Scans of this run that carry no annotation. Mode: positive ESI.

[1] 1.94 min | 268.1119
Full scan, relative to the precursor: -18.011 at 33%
strong (>30%): 136.066
medium (5-30%): 65.055 73.033 91.060 98.989 107.048 114.970 123.077 124.056 155.091 176.121 178.046 182.911 190.108 223.982 225.902 231.853 235.835

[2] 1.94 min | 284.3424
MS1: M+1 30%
strong (>30%): 284.341
medium (5-30%): 60.084
weak (<5%): 57.074 58.075 69.069 71.089 78.960 81.045 85.103 89.057 103.077 107.071 136.069 140.055 150.064 152.059 157.999 211.082

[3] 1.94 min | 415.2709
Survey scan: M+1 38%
strong (>30%): 70.067 169.100 284.339
medium (5-30%): 86.102 134.089 141.108 229.169 247.171 282.194 300.202
weak (<5%): 44.050 157.146 184.003 185.139 189.034 214.119 283.354 328.198

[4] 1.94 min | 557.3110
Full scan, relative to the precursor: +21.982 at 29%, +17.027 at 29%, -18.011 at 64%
strong (>30%): 155.019 169.107 173.026 293.230 311.260 385.283
medium (5-30%): 44.966 70.064 79.051 81.064 107.082 107.973 135.113 145.104 161.104 167.210 173.133 181.104

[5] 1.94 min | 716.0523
strong (>30%): 575.537
medium (5-30%): 184.082 657.423
weak (<5%): 86.106 162.959 574.509

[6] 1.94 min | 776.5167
strong (>30%): 184.080 575.523
medium (5-30%): 657.434 716.545 758.609
weak (<5%): 71.076 86.103 185.082 186.078 504.355 522.374 621.466 635.573

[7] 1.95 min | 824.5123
strong (>30%): 184.082 776.613 806.604
medium (5-30%): 86.094 99.132 179.122 185.073 218.212 250.157 262.060 273.166 302.750 338.347 624.380 700.512 726.511 758.605 765.495

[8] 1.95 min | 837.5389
strong (>30%): 184.082 824.620
medium (5-30%): 60.086 85.017 86.099 86.957 102.929 125.065 185.086 189.935 262.058 263.060 526.304 527.313 590.655 752.540 765.550 806.596

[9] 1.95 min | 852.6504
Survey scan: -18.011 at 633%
strong (>30%): 184.078 834.635 837.650 852.648
medium (5-30%): 86.099 198.864 205.984 238.085 261.905 301.238 321.259 344.924 371.123 376.100 387.667 387.994 754.577 835.601

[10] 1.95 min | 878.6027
strong (>30%): 862.662
medium (5-30%): 166.063 171.821 184.080 322.161 338.161 359.736 391.679 393.110 474.141 550.472 563.387 584.370 603.550 623.524 647.494 780.597 860.669

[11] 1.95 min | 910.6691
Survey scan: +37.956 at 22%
strong (>30%): 184.084 910.669
medium (5-30%): 73.083 175.808 180.088 217.826 222.965 241.148 252.932 396.100 411.373 413.280 423.131 493.372 568.294 581.266 611.243 648.742

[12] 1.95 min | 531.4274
strong (>30%): 49.928 105.002 223.118 224.257 225.893 226.286
medium (5-30%): 73.051 85.107 100.976 127.151 142.174 151.991 166.819 219.851 223.248 223.942 224.047 224.952

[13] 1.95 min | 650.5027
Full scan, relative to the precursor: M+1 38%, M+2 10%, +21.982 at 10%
strong (>30%): 184.078
medium (5-30%): 650.508

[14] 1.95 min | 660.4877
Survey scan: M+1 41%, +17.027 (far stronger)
strong (>30%): 184.076 519.459 650.501
medium (5-30%): 570.162
weak (<5%): 47.021 52.925 63.020 81.993 101.075 114.856 124.997 150.178 192.232 200.143 231.196 237.218 252.246 316.999

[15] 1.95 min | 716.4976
strong (>30%): 575.530
medium (5-30%): 184.080 657.423

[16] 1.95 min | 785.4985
strong (>30%): 184.080 575.530
medium (5-30%): 185.078 644.572 700.523 716.496
weak (<5%): 104.110 162.963 641.436 657.394 727.526 767.581

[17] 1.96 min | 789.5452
strong (>30%): 184.076 785.624
medium (5-30%): 86.099 185.078 186.091 297.210 644.557 648.535 728.554 771.608
weak (<5%): 72.897 133.932 163.153 208.077 218.000 223.093 247.145 252.250

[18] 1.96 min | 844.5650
strong (>30%): 85.050 108.136 120.043 160.041 175.216 179.924 184.080 246.277 255.803 258.123 370.220 379.200 383.393 396.998 435.953 446.284 447.835 825.618

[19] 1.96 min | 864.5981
strong (>30%): 184.082 185.084 198.143 844.604
medium (5-30%): 86.103 166.119 176.920 186.076 238.204 262.060 269.936 330.212 338.906 347.686 380.704 390.839 452.707 455.517

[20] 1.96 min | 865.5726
strong (>30%): 45.053 83.113 91.896 94.120 104.870 116.156 120.887 127.865 150.816 152.172 184.076 185.080 186.051 207.814 295.840 299.256 726.534 780.597

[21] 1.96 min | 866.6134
strong (>30%): 184.076 725.576 742.519 780.578 781.611
medium (5-30%): 78.020 82.920 110.912 185.084 221.846 224.855 244.945 262.044 331.253 349.657 417.961 437.292 439.325

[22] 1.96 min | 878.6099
strong (>30%): 184.085 878.598
medium (5-30%): 138.903 181.979 190.859 222.252 222.906 223.116 237.015 264.144 284.062 299.222 317.913 337.856 754.569 860.641 866.592 866.712

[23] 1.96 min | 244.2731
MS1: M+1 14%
strong (>30%): 57.072 71.088 101.953 107.090 130.068 180.180
medium (5-30%): 42.024 43.055 44.054 55.057 58.994 62.061 67.053 81.073 83.093 95.096 97.103 244.277

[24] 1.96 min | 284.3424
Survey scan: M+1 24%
strong (>30%): 284.339
medium (5-30%): 60.081 128.064 136.064 204.913
weak (<5%): 57.069 62.061 71.083 75.978 85.104 126.030 130.060 135.064 137.074 144.190 149.026 150.166 152.066

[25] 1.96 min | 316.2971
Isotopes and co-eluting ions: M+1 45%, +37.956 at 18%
strong (>30%): 60.047 130.069 136.066 256.120 257.115 280.278 284.346
medium (5-30%): 69.073 79.086 81.073 83.089 96.090 104.954 109.102 121.089 137.079 150.028 157.049

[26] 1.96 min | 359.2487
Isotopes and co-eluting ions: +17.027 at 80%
strong (>30%): 50.041 97.012 101.949 112.079 116.155 126.092 132.016 135.121 157.082 158.843 165.080 193.219 204.064 238.230 243.094 296.215 326.055 344.682

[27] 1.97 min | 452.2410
strong (>30%): 120.083
medium (5-30%): 65.040 131.971 134.037 136.064 146.066 206.953 229.826 233.173 261.244 279.192 296.215 311.265 311.892 329.268 343.365 357.107 402.415

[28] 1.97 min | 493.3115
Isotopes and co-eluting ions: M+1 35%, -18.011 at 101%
strong (>30%): 155.016 339.302
medium (5-30%): 95.089 98.985 107.090 109.077 116.056 120.081 123.989 135.126 167.183 169.204 195.011 220.928 235.990 247.247 265.250 290.172

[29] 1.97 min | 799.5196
strong (>30%): 184.078 740.499 781.583
medium (5-30%): 53.931 80.878 109.079 118.876 124.999 136.062 185.086 206.257 226.246 328.160 410.838 451.757 464.357 534.307 714.519

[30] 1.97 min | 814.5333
strong (>30%): 184.078 799.606
medium (5-30%): 136.136 185.088 216.834 282.255 347.896 361.291 362.291 363.314 503.318 673.589 729.560 740.499 754.550 755.496 781.603 796.577

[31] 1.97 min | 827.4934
strong (>30%): 184.078 466.767 726.537 742.534 809.608 818.510 818.667
medium (5-30%): 58.064 71.100 185.080 273.313 338.296 362.296 394.412 409.477 423.898 493.575 501.355

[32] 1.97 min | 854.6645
strong (>30%): 184.076 795.538
medium (5-30%): 115.112 133.173 147.117 154.177 183.950 185.082 408.980 544.353 726.515 742.496 768.531 769.591 791.460 827.533 827.658 836.585

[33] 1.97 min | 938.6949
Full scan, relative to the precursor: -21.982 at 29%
strong (>30%): 854.640 938.699
medium (5-30%): 73.905 76.039 79.951 82.057 97.894 102.968 153.026 184.078 230.291 234.127 252.054 264.043 301.760 366.950 413.968 422.045

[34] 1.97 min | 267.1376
strong (>30%): 81.048 122.081 123.086 124.091 139.097 209.147 237.140
medium (5-30%): 54.025 78.986 82.114 96.067 98.989 101.964 121.071 136.041 137.071 151.104 197.098

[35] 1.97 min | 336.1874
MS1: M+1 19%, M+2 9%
strong (>30%): 105.073 336.189
medium (5-30%): 40.006 54.037 77.045 99.898 122.075 123.085 133.055 143.067 157.052 160.053 161.060 176.082 177.089 210.998 232.125 249.905

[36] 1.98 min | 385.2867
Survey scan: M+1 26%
strong (>30%): 57.070 77.040 79.055 91.059 93.070 95.089 119.082 129.068 130.050 131.091 145.101 161.131 165.942 170.220 171.123 209.157 235.783 336.197

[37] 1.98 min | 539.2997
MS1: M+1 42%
strong (>30%): 97.944 119.093 155.021 183.118 203.146 229.064 267.218 281.062 282.061 284.062 293.230 311.247 317.111 378.018 385.288 418.053 449.874 506.121

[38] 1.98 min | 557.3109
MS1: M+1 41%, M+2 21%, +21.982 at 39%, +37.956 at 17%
strong (>30%): 119.087 385.288
medium (5-30%): 43.038 67.055 81.074 91.057 95.089 98.989 107.095 117.079 129.073 131.089 133.105 159.091 163.117 293.237 311.255 522.275

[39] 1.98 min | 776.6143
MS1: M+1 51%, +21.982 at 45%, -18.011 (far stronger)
strong (>30%): 184.080 776.621
medium (5-30%): 758.597
weak (<5%): 86.098 185.086 385.297 590.990 635.562 774.194

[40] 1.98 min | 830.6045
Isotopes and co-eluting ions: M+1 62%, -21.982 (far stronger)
strong (>30%): 184.080 776.625
medium (5-30%): 324.015 715.112 745.532 758.609 771.522 812.565
weak (<5%): 67.898 80.878 168.063 185.086 214.267 281.757 325.811 339.276 370.815 425.076

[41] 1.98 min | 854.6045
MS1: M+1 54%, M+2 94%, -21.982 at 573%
strong (>30%): 184.082 830.612
medium (5-30%): 99.084 293.165 303.161 347.097 354.228 531.611 537.860 544.366 545.363 559.155 632.423 647.511 671.438 700.485 753.566 836.564

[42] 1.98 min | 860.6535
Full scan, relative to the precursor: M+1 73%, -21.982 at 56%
strong (>30%): 184.078 860.649
medium (5-30%): 505.372 726.545 854.611
weak (<5%): 54.943 91.093 133.087 137.025 194.167 260.075 328.022 363.871 409.087 428.653 522.355 544.346 581.303

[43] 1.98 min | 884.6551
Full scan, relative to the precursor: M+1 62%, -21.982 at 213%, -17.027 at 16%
strong (>30%): 184.080 884.656
medium (5-30%): 860.636
weak (<5%): 86.095 185.053 216.844 216.952 283.047 355.314 369.393 403.258 407.775 447.436 482.766 560.748 598.410 627.214 647.651

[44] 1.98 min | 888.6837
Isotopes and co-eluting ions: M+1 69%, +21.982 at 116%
strong (>30%): 884.648 888.691
medium (5-30%): 184.078 224.232 263.215 284.349 288.876 309.972 343.136 414.274 714.518 726.541 742.454 754.581 770.371 775.470 803.553 827.896

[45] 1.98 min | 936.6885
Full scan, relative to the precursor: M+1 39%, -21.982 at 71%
strong (>30%): 888.686 936.697
medium (5-30%): 85.115 128.961 155.054 184.080 381.038 382.348 396.724 448.423 456.348 491.878 575.523 607.776 757.444 833.080 888.485 933.762

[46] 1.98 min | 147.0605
strong (>30%): 64.927 84.048 92.054 117.073 130.032
medium (5-30%): 44.016 51.038 56.055 65.040 91.053 98.075 102.035 104.065 105.960 118.062 119.096 120.055 133.964

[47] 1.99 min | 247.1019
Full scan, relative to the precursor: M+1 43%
strong (>30%): 136.064
weak (<5%): 41.911 56.054 64.915 77.026 94.041 95.085 114.080 119.041 128.050 130.073 132.114 134.057 137.067 140.015 146.071 188.177 238.816

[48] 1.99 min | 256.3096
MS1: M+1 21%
strong (>30%): 256.311
medium (5-30%): 57.070 60.082 71.087 85.103
weak (<5%): 43.059 44.050 45.036 58.066 83.089 128.047 134.062 136.067 151.043 163.083 167.088 191.177 238.143

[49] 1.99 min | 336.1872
strong (>30%): 105.073 336.187
medium (5-30%): 160.048 172.215 232.125 256.306
weak (<5%): 45.908 71.965 79.059 83.060 84.064 98.028 103.055 114.038 122.034 133.853 160.892 161.051

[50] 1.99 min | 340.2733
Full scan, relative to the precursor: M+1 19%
strong (>30%): 114.092 209.175 227.188 281.262 322.262 340.273
medium (5-30%): 69.074 70.070 83.085 95.088 96.083 97.066 105.077 110.013 113.112 173.102 226.200 336.182

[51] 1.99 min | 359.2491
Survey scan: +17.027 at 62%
strong (>30%): 238.224 269.128 296.207 314.230 322.275
medium (5-30%): 47.990 54.014 66.916 79.000 85.051 97.016 107.084 137.133 147.034 182.791 196.781 196.994 209.181

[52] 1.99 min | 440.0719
strong (>30%): 56.051 64.058 74.045 100.979 103.048 136.054 139.032 141.026 212.813 239.140 260.137 275.125 283.830 286.255 300.034 307.071 378.196 405.896

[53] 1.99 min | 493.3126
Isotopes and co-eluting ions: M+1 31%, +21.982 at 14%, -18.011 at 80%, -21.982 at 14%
strong (>30%): 155.014 339.302
medium (5-30%): 57.034 81.068 83.081 95.084 97.109 101.903 109.082 135.120 149.887 193.029 195.007 196.789 229.051 440.076 475.154 475.323

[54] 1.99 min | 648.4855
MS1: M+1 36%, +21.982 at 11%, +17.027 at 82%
strong (>30%): 184.080 648.484
medium (5-30%): 253.193 339.307 475.301 507.469 631.399
weak (<5%): 52.055 86.103 132.108 177.115 216.151 278.783 319.784 344.272 405.137 469.930 472.407

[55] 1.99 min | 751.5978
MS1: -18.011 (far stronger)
strong (>30%): 184.078 751.596
medium (5-30%): 185.084 186.081 362.288 420.384 476.344 478.339 479.348 496.358 497.360 542.750 593.733 610.523 633.282 648.499 671.445 749.297

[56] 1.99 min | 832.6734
strong (>30%): 184.080
medium (5-30%): 751.615
weak (<5%): 86.099 281.059 355.078 429.107 522.377 773.518 830.041

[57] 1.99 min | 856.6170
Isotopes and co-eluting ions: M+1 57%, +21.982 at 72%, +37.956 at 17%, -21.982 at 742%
strong (>30%): 184.076 832.622 856.609
medium (5-30%): 755.554 797.544 838.606
weak (<5%): 40.068 75.028 158.802 168.019 186.085 196.883 240.982 260.216 279.232 300.767 363.407 489.521

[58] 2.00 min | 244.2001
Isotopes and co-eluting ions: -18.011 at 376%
strong (>30%): 55.055 57.071 69.071 81.072 83.089 93.072 95.087 97.104 107.089 121.103 130.070 163.151 180.182
medium (5-30%): 67.053 71.087 79.058 110.100 124.116

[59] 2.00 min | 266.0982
strong (>30%): 136.066
medium (5-30%): 55.055 59.051 69.069 83.091 100.081 128.110 163.153 180.180 266.096
weak (<5%): 45.035 57.073 71.092 79.009 87.047 93.083 101.062 107.089

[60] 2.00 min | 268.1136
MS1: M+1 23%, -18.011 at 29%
strong (>30%): 136.067
medium (5-30%): 59.049 81.048 122.075 123.083 223.986 240.163
weak (<5%): 45.035 54.036 73.029 77.040 82.044 98.995 119.040 124.092 138.096 180.182 182.123

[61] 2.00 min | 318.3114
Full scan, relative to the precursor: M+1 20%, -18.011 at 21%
strong (>30%): 60.046 91.057 97.106 121.103 136.064 147.085 148.091 226.225 270.278 282.284
medium (5-30%): 42.013 46.941 49.965 58.066 74.067 102.052 123.047 123.891

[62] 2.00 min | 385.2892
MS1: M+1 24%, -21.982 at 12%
strong (>30%): 45.957 59.036 70.020 71.035 84.043 91.053 93.073 105.074 117.081 127.093 130.061 140.157 147.082 157.114 280.236 293.185 295.212 302.366

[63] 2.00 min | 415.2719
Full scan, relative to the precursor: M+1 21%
strong (>30%): 141.108 169.103
medium (5-30%): 70.066 86.100 134.085 157.139 185.132 229.160 247.169 282.196 300.205
weak (<5%): 79.056 184.805 254.201 313.217 364.126 397.273 411.379

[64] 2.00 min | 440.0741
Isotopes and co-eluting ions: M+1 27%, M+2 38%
strong (>30%): 440.074
medium (5-30%): 70.063 89.052 92.903 103.057 137.050 139.038 141.032 169.109 184.084 184.922 229.154 242.090 250.922 254.833 265.175 280.829 287.305

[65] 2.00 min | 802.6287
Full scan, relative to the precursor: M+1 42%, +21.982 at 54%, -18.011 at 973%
strong (>30%): 184.080 784.600 802.634
medium (5-30%): 86.095 704.535 717.486 743.512
weak (<5%): 54.035 103.040 164.083 185.082 205.833 231.094 262.054 289.168 440.050 504.346 521.424

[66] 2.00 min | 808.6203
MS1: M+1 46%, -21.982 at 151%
strong (>30%): 184.082 808.625
weak (<5%): 802.618

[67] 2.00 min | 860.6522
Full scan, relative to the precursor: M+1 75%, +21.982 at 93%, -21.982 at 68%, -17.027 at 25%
strong (>30%): 184.084 808.625 860.650

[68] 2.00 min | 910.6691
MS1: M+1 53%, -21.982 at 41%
strong (>30%): 910.675
medium (5-30%): 184.080 860.650
weak (<5%): 77.897 162.802 185.084 233.122 244.244 347.375 366.684 383.933 426.071 470.235 484.244 487.317 492.998 516.357 535.156

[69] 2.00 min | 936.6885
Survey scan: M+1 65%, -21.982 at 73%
strong (>30%): 910.687 936.682
medium (5-30%): 184.080 302.899
weak (<5%): 74.899 122.128 143.042 208.098 272.755 274.280 354.800 377.191 384.123 422.675 431.499 474.301 476.090 480.057

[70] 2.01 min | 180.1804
strong (>30%): 45.036 57.073 77.040 79.058 107.056
medium (5-30%): 53.041 55.056 68.024 69.038 81.069 81.961 89.038 92.909 97.993 109.050 110.050 112.039 116.897

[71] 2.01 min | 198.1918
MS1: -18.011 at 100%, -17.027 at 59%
strong (>30%): 69.074 74.932 83.089 84.082 97.993
medium (5-30%): 43.018 44.049 79.066 81.073 85.049 86.057 93.989 98.979 107.061 124.075 130.999 135.081 135.913

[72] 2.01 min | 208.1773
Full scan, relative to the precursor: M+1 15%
strong (>30%): 193.155 208.177
medium (5-30%): 56.050 57.034 59.049 79.058 123.071 142.095 148.115 178.124 192.146
weak (<5%): 69.067 74.062 77.042 81.049 82.068 91.055 93.072

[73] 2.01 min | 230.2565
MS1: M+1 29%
strong (>30%): 43.056 44.050 57.070 58.067 62.066 71.088 193.153 208.181 212.244 230.253
medium (5-30%): 42.034 85.098 97.102 100.035 109.070 111.081 116.090 123.083

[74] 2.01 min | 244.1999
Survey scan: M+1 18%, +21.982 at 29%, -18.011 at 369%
strong (>30%): 55.054 57.070 69.072 81.072 83.086 93.073 95.088 97.105 107.086 121.106 163.148 180.182
medium (5-30%): 67.057 71.086 79.055 100.078 111.083 124.114

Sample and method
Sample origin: Homo sapiens
Acquired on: ABI Sciex 6600 TripleTOF
Genotype: wild type
Strain: MCF-7
Material: breast cancer cells
Sample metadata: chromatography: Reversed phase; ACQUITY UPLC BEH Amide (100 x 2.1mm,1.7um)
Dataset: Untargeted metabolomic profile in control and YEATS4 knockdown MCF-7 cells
